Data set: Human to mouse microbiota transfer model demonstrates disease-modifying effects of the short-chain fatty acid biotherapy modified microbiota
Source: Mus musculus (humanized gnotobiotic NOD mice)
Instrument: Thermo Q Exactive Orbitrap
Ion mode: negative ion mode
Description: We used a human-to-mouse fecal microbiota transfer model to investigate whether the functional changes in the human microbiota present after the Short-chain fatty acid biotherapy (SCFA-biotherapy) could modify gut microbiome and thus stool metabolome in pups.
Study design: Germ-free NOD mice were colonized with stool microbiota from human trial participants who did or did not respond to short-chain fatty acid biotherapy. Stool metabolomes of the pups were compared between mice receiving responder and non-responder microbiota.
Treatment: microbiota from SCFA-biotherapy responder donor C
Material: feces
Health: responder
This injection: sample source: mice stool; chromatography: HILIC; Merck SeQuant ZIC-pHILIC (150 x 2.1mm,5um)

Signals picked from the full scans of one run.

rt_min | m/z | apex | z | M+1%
9.58 | 193.5825 | 3.1e5 | - | -
9.59 | 276.0502 | 8.2e5 | - | -
9.59 | 187.0247 | 7.9e5 | - | -
9.59 | 274.1411 | 3.6e5 | - | -
9.59 | 401.1346 | 3.2e5 | - | -
9.61 | 278.0695 | 1.5e6 | - | -
9.61 | 209.0545 | 1.4e6 | - | -
9.61 | 356.1468 | 1.0e6 | - | -
9.61 | 404.1736 | 3.8e5 | - | -
9.61 | 335.1246 | 3.5e5 | - | -
9.62 | 307.1298 | 1.5e6 | - | -
9.62 | 186.0489 | 1.1e6 | - | -
9.62 | 302.0871 | 7.8e5 | - | -
9.62 | 233.0124 | 7.6e5 | - | -
9.62 | 273.0878 | 6.0e5 | - | -
9.62 | 229.0979 | 5.2e5 | - | -
9.62 | 449.1303 | 4.4e5 | - | -
9.62 | 261.0982 | 3.6e5 | - | -
9.64 | 133.0505 | 1.9e6 | - | -
9.64 | 139.0512 | 5.2e5 | - | -
9.64 | 236.0676 | 3.1e5 | - | -
9.65 | 175.0247 | 1.6e6 | - | -
9.65 | 203.1036 | 8.8e5 | - | -
9.65 | 266.0665 | 8.5e5 | - | -
9.65 | 191.0197 | 8.4e5 | - | -
9.65 | 206.0128 | 6.5e5 | - | -
9.65 | 110.9579 | 3.8e5 | - | -
9.65 | 371.0969 | 3.1e5 | - | -
9.67 | 343.1311 | 5.5e5 | - | -
9.67 | 368.1463 | 4.5e5 | - | -
9.68 | 245.0934 | 2.4e6 | - | -
9.68 | 191.0019 | 1.2e6 | - | -
9.68 | 246.0614 | 3.2e5 | - | -
9.68 | 390.1309 | 3.1e5 | - | -
9.68 | 201.0878 | 3.1e5 | - | -
9.70 | 234.0983 | 1.6e6 | - | -
9.70 | 220.0644 | 7.4e5 | - | -
9.70 | 231.1237 | 6.0e5 | - | -
9.70 | 247.0706 | 3.0e5 | - | -
9.70 | 217.0545 | 2.9e5 | - | -
9.71 | 245.0668 | 1.3e6 | - | -
9.71 | 193.0725 | 6.4e5 | - | -
9.71 | 256.1187 | 3.6e5 | - | -
9.71 | 116.0352 | 3.6e5 | - | -
9.71 | 230.0754 | 2.8e5 | - | -
9.73 | 198.0881 | 7.0e5 | - | -
9.73 | 193.0174 | 6.0e5 | - | -
9.73 | 155.0542 | 4.8e5 | - | -
9.73 | 204.0305 | 4.7e5 | - | -
9.73 | 291.0718 | 3.0e5 | - | -
9.73 | 365.1532 | 2.9e5 | - | -
9.74 | 176.9862 | 7.9e5 | - | -
9.74 | 190.0720 | 7.3e5 | - | -
9.74 | 336.1310 | 3.7e5 | - | -
9.74 | 168.0301 | 3.1e5 | - | -
9.76 | 216.0510 | 2.8e6 | - | -
9.76 | 397.1255 | 3.6e5 | - | -
9.77 | 342.1668 | 1.3e6 | 1 | 18
9.77 | 254.1026 | 9.5e5 | - | -
9.77 | 112.9855 | 3.3e5 | - | -
9.77 | 284.0536 | 3.3e5 | - | -
9.79 | 315.1200 | 7.4e5 | - | -
9.79 | 275.0771 | 7.4e5 | - | -
9.79 | 262.0579 | 5.4e5 | - | -
9.79 | 156.0302 | 4.3e5 | - | -
9.79 | 431.0962 | 3.1e5 | - | -
9.80 | 451.0658 | 1.1e6 | - | -
9.80 | 291.1085 | 6.0e5 | - | -
9.80 | 375.1193 | 5.4e5 | - | -
9.80 | 514.3255 | 4.5e5 | - | -
9.80 | 651.3099 | 4.3e5 | - | -
9.80 | 220.0364 | 3.5e5 | - | -
9.80 | 498.1354 | 3.4e5 | - | -
9.80 | 249.0072 | 3.0e5 | - | -
9.82 | 220.0824 | 1.5e6 | - | -
9.82 | 341.0512 | 5.1e5 | - | -
9.82 | 460.1201 | 5.0e5 | - | -
9.82 | 493.0982 | 4.4e5 | - | -
9.82 | 316.1033 | 4.1e5 | - | -
9.82 | 206.1033 | 2.9e5 | - | -
9.82 | 342.0795 | 2.9e5 | - | -
9.82 | 217.0284 | 2.8e5 | - | -
9.84 | 112.0232 | 8.0e5 | - | -
9.84 | 216.0598 | 5.6e5 | - | -
9.85 | 282.0287 | 5.0e5 | - | -
9.87 | 200.0563 | 2.9e6 | 1 | 11
9.87 | 567.1348 | 2.7e6 | 1 | 28
9.87 | 176.0563 | 1.9e6 | - | -
9.87 | 258.0514 | 1.1e6 | - | -
9.87 | 306.0573 | 1.0e6 | - | -
9.87 | 327.0719 | 9.8e5 | - | -
9.87 | 327.0440 | 8.9e5 | - | -
9.87 | 251.1035 | 6.7e5 | - | -
9.87 | 305.0365 | 6.2e5 | - | -
9.87 | 284.1134 | 4.0e5 | - | -
9.87 | 271.0458 | 3.8e5 | - | -
9.87 | 160.0401 | 2.9e5 | - | -
9.87 | 369.1116 | 2.8e5 | - | -
9.88 | 265.0442 | 1.9e6 | 1 | 14
9.88 | 210.9916 | 4.0e5 | - | -
